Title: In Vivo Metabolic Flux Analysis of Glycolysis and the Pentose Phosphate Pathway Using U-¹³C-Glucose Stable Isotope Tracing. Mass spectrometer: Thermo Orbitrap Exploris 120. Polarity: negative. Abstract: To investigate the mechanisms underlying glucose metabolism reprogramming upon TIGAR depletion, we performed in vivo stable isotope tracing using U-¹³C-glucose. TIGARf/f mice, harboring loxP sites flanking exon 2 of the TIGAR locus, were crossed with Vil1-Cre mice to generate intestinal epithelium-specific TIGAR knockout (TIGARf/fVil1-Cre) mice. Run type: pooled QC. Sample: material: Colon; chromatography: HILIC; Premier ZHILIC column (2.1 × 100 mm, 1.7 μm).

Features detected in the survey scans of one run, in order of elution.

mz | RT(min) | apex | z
74.0247 | 4.88 | 2.2e5 | -
230.9969 | 4.89 | 1.8e6 | 1
179.0561 | 4.89 | 1.0e6 | -
525.1579 | 4.89 | 3.1e5 | 1
272.0073 | 4.89 | 2.8e5 | -
89.0244 | 4.89 | 7.3e5 | -
597.1914 | 4.89 | 2.6e5 | 1
194.9058 | 4.90 | 2.0e6 | -
141.0169 | 4.90 | 9.6e5 | -
217.0030 | 4.90 | 9.5e5 | -
735.2314 | 4.90 | 2.3e5 | 1
145.0143 | 4.90 | 2.2e5 | -
131.0350 | 4.90 | 3.8e5 | 1
407.0960 | 4.90 | 2.4e5 | 1
270.1096 | 4.90 | 2.0e5 | -
672.2358 | 4.90 | 4.5e5 | 1
326.0760 | 4.90 | 3.3e5 | 1
310.1021 | 4.91 | 9.0e5 | 1
445.1311 | 4.91 | 4.2e5 | 1
392.1052 | 4.91 | 2.2e5 | 1
382.1355 | 4.91 | 2.2e5 | 1
418.1122 | 4.91 | 2.1e5 | 1
116.0353 | 4.92 | 4.0e5 | -
303.0327 | 4.92 | 3.5e5 | 1
236.0776 | 4.92 | 3.5e5 | 1
85.0295 | 4.92 | 2.1e5 | -
325.0146 | 4.93 | 3.2e5 | 1
217.0030 | 4.93 | 1.0e6 | -
217.0030 | 4.95 | 1.1e6 | -
89.0244 | 4.95 | 6.2e5 | -
172.9579 | 4.95 | 4.1e5 | -
195.9058 | 4.95 | 4.0e5 | -
141.0170 | 4.96 | 1.3e6 | -
172.9580 | 4.96 | 4.3e5 | -
146.9660 | 4.96 | 4.0e5 | -
217.0030 | 4.98 | 1.1e6 | -
611.2417 | 4.98 | 6.7e5 | -
154.9474 | 4.98 | 6.2e5 | -
196.9943 | 4.98 | 2.0e5 | -
117.9287 | 4.99 | 3.2e5 | -
272.8832 | 5.00 | 6.1e5 | -
195.9058 | 5.00 | 4.4e5 | -
154.0622 | 5.00 | 2.9e5 | 1
179.0561 | 5.01 | 7.3e5 | -
89.0244 | 5.01 | 6.8e5 | -
134.8947 | 5.01 | 1.5e6 | -
321.1303 | 5.01 | 8.5e5 | 1
87.0087 | 5.01 | 8.5e5 | -
350.0403 | 5.01 | 6.7e5 | -
448.0174 | 5.01 | 2.2e5 | -
432.0435 | 5.01 | 2.0e5 | -
143.0461 | 5.02 | 5.8e5 | -
366.0143 | 5.02 | 5.3e5 | -
128.0353 | 5.02 | 5.0e5 | -
695.0803 | 5.02 | 4.4e5 | -
679.1061 | 5.02 | 3.8e5 | 1
136.8917 | 5.02 | 3.6e5 | -
85.0043 | 5.02 | 2.8e5 | -
702.0732 | 5.02 | 2.1e5 | -
369.0786 | 5.02 | 2.0e5 | -
344.0323 | 5.02 | 1.4e6 | 1
657.1243 | 5.02 | 1.2e6 | 1
334.0715 | 5.02 | 6.4e5 | 1
160.0073 | 5.02 | 5.6e5 | -
686.0994 | 5.02 | 4.7e5 | 1
673.0991 | 5.03 | 6.7e5 | 1
307.9802 | 5.03 | 6.3e5 | -
993.1832 | 5.03 | 5.0e5 | 1
115.0037 | 5.03 | 4.8e5 | -
964.2071 | 5.03 | 3.6e5 | -
404.0443 | 5.03 | 2.2e5 | -
323.9962 | 5.03 | 2.1e5 | -
651.1169 | 5.03 | 1.9e6 | 1
179.0561 | 5.03 | 7.4e5 | -
980.1815 | 5.03 | 3.6e5 | 1
326.9904 | 5.03 | 3.4e5 | -
70.5717 | 5.03 | 2.6e5 | -
193.0260 | 5.03 | 2.3e5 | -
1009.1552 | 5.03 | 2.0e5 | -
958.1971 | 5.03 | 2.0e5 | -
613.1601 | 5.04 | 1.5e6 | 1
404.0073 | 5.04 | 4.1e5 | -
74.0247 | 5.04 | 2.5e5 | -
228.0989 | 5.04 | 2.2e5 | -
143.0462 | 5.04 | 1.4e6 | 1
179.0462 | 5.04 | 5.7e5 | -
73.7912 | 5.04 | 4.3e5 | -
669.0800 | 5.04 | 3.1e5 | 1
307.0745 | 5.04 | 2.0e6 | -
128.0353 | 5.04 | 1.4e6 | 1
87.0087 | 5.04 | 1.3e6 | -
76.5195 | 5.04 | 5.2e5 | -
361.9962 | 5.04 | 3.6e5 | -
134.0471 | 5.04 | 3.3e5 | -
255.0722 | 5.04 | 2.8e5 | -
637.1500 | 5.04 | 2.7e5 | -
197.0568 | 5.04 | 2.4e5 | -
231.0444 | 5.04 | 2.2e5 | -
72.5714 | 5.05 | 1.5e6 | -
160.0074 | 5.05 | 1.4e6 | -
